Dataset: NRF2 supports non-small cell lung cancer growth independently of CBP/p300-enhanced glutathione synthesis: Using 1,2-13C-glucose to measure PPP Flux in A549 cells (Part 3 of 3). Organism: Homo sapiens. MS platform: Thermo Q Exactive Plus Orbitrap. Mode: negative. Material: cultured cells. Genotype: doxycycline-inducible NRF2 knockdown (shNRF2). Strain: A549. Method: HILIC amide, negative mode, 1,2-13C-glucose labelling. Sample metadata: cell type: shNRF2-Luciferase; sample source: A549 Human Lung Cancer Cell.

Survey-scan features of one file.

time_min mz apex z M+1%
4.52 305.009 1.4e6 - -
4.52 223.008 1.0e6 - -
4.52 79.450 9.0e5 - -
4.52 305.042 1.4e6 - -
4.52 305.000 6.7e5 - -
4.52 61.338 6.6e5 - -
4.53 172.022 1.8e6 - -
4.53 155.032 3.3e5 - -
4.53 268.041 3.7e6 - -
4.53 231.060 1.3e6 - -
4.53 336.029 8.2e5 - -
4.53 481.041 7.3e5 - -
4.53 127.046 6.6e5 - -
4.53 126.955 4.3e5 - -
4.53 254.025 3.4e5 - -
4.54 258.071 3.0e6 - -
4.54 199.033 2.9e6 - -
4.54 705.068 2.1e6 1 23
4.54 445.043 1.4e6 - -
4.54 363.040 1.3e6 - -
4.54 387.273 9.1e5 - -
4.54 691.053 6.3e5 - -
4.54 235.031 5.7e5 - -
4.54 95.024 4.3e5 - -
4.54 784.031 3.8e5 - -
4.54 119.034 3.4e5 - -
4.54 113.034 3.0e6 - -
4.54 285.082 1.5e6 - -
4.54 317.035 1.1e6 - -
4.54 422.062 5.6e5 - -
4.54 609.048 5.3e5 - -
4.54 563.044 5.0e5 - -
4.54 283.264 4.1e5 - -
4.55 623.063 3.4e6 - -
4.55 527.046 1.4e6 - -
4.55 114.018 1.4e6 - -
4.55 223.128 7.1e5 - -
4.55 181.009 4.4e5 - -
4.55 399.037 1.2e6 - -
4.55 305.196 1.2e6 - -
4.55 281.037 8.0e5 - -
4.55 787.071 7.8e5 - -
4.55 362.982 5.7e5 - -
4.55 469.360 5.2e5 - -
4.55 139.806 4.2e5 - -
4.56 127.005 4.8e5 - -
4.56 760.057 1.9e6 1 32
4.57 148.051 3.0e6 - -
4.57 582.034 2.3e6 1 41
4.57 664.037 1.3e6 - -
4.57 482.094 7.3e5 - -
4.57 66.229 6.5e5 - -
4.57 478.049 6.0e5 - -
4.57 504.076 4.8e5 - -
4.57 294.982 4.5e5 - -
4.57 288.066 4.2e5 - -
4.58 418.028 4.5e6 1 20
4.58 500.031 4.1e6 1 19
4.58 679.106 2.1e6 1 26
4.58 492.065 1.7e6 1 27
4.58 214.048 1.5e6 - -
4.58 272.089 1.4e6 - -
4.58 657.125 1.1e6 - -
4.58 701.088 1.0e6 - -
4.58 304.053 9.6e5 - -
4.58 310.090 8.8e5 - -
4.58 635.143 6.8e5 - -
4.58 95.980 5.3e5 - -
4.58 762.060 5.0e5 - -
4.58 372.022 4.0e5 - -
4.58 361.052 9.1e5 - -
4.58 443.054 7.5e5 - -
4.58 436.057 5.6e5 - -
4.58 283.264 4.7e5 - -
4.58 231.059 4.7e5 - -
4.59 519.076 3.9e6 1 25
4.59 236.015 3.6e6 1 15
4.59 315.081 2.4e6 1 18
4.59 359.045 2.2e6 1 31
4.59 521.083 1.4e6 - -
4.59 499.101 1.1e6 - -
4.59 150.058 1.1e6 - -
4.59 103.058 1.1e6 - -
4.59 542.063 9.8e5 - -
4.59 543.065 9.3e5 - -
4.59 625.068 9.2e5 - -
4.59 310.079 5.5e5 - -
4.59 102.055 4.9e6 - -
4.59 497.094 2.3e6 - -
4.59 400.021 2.2e6 1 21
4.59 214.033 1.9e6 - -
4.59 523.051 1.7e6 - -
4.59 441.048 1.6e6 - -
4.59 337.063 1.5e6 - -
4.59 624.064 1.3e6 - -
4.59 104.062 4.9e5 - -
4.59 605.054 1.4e6 - -
4.59 171.037 1.0e6 - -
4.59 687.057 6.1e5 - -
4.59 484.031 5.3e5 - -
4.59 172.041 4.6e5 - -
4.59 64.228 3.8e5 - -
4.60 660.046 2.9e6 1 36
4.60 742.050 1.7e6 1 21
4.61 236.065 2.3e6 - -
4.61 258.047 5.7e5 - -
4.61 256.091 5.1e5 - -
4.61 499.050 4.8e5 - -
4.61 456.017 2.8e6 - -
4.61 386.782 8.5e5 - -
4.62 154.061 4.1e6 1 10
4.62 523.001 1.5e6 - -
4.62 304.851 1.0e6 - -
4.62 99.005 8.2e5 - -
4.62 361.859 5.0e5 - -
4.62 362.982 4.0e5 - -
4.62 131.081 4.0e5 - -
4.62 701.023 3.9e6 1 28
4.62 61.227 3.5e6 - -
4.62 716.043 3.2e6 - -
4.62 70.338 1.6e6 - -
4.62 387.005 7.8e5 - -
4.62 485.003 7.8e5 - -
4.62 222.912 7.1e5 - -
4.62 468.703 5.1e5 - -
4.62 320.997 4.7e5 - -
4.62 554.040 4.5e5 - -
4.62 340.050 4.4e5 - -
4.62 68.781 3.9e5 - -
4.62 280.979 3.9e5 - -
4.62 73.028 5.4e5 - -
4.62 469.361 4.6e5 - -
4.63 161.045 4.8e6 - -
4.63 797.042 3.6e6 1 30
4.63 222.062 1.7e6 - -
4.63 387.053 1.3e6 - -
4.63 469.064 8.3e5 - -
4.63 99.008 6.3e5 - -
4.63 305.000 5.0e5 - -
4.63 87.007 1.8e6 - -
4.63 125.023 9.4e5 - -
4.63 468.995 8.9e5 - -
4.63 79.450 7.1e5 - -
4.63 879.045 6.8e5 - -
4.63 359.120 5.6e5 - -
4.63 159.029 4.1e5 - -
4.63 687.008 3.8e5 - -
4.63 70.450 3.6e5 - -
4.64 538.020 2.4e6 1 19
4.64 717.044 1.1e6 - -
4.64 155.032 4.2e5 - -
4.64 223.005 3.6e5 - -
4.64 553.037 2.8e6 - -
4.64 214.033 2.1e6 - -
4.64 635.041 2.1e6 - -
4.64 387.047 7.9e5 - -
4.64 386.006 5.1e5 - -
4.64 454.997 4.5e5 - -
4.65 318.018 4.1e6 - -
4.65 400.022 3.2e6 1 16
4.65 482.025 3.0e6 1 23
4.65 783.026 1.1e6 - -
4.65 181.059 1.1e6 - -
4.65 154.011 1.0e6 - -
4.65 221.999 8.0e5 - -
4.65 370.011 4.3e5 - -
4.65 142.241 4.3e5 - -
4.65 181.009 4.1e5 - -
4.65 139.806 4.1e5 - -
4.65 117.258 4.0e5 - -
4.65 444.985 3.2e5 - -
4.65 564.028 1.7e6 1 20
4.65 646.031 1.5e6 1 34
4.65 728.034 8.8e5 - -
4.65 387.276 8.4e5 - -
4.65 320.025 7.3e5 - -
4.65 82.002 7.0e5 - -
4.65 79.450 6.5e5 - -
4.65 390.034 6.1e5 - -
4.65 468.009 5.9e5 - -
4.66 305.198 9.7e5 - -
4.66 567.006 6.4e5 - -
4.66 223.129 6.0e5 - -
4.66 304.003 4.9e5 - -
4.66 632.953 3.7e6 - -
4.66 714.956 2.3e6 - -
4.66 692.974 1.6e6 - -
4.66 796.959 1.1e6 - -
4.66 127.047 5.1e5 - -
4.66 118.968 4.9e5 - -
4.67 432.949 3.2e6 - -
4.67 514.951 1.9e6 - -
4.67 610.930 1.6e6 - -
4.67 550.949 1.5e6 - -
4.67 591.951 1.1e6 - -
4.67 580.960 9.4e5 - -
4.67 596.955 8.4e5 - -
4.67 468.946 7.2e5 - -
4.67 539.959 6.8e5 - -
4.67 350.945 5.0e6 1 9
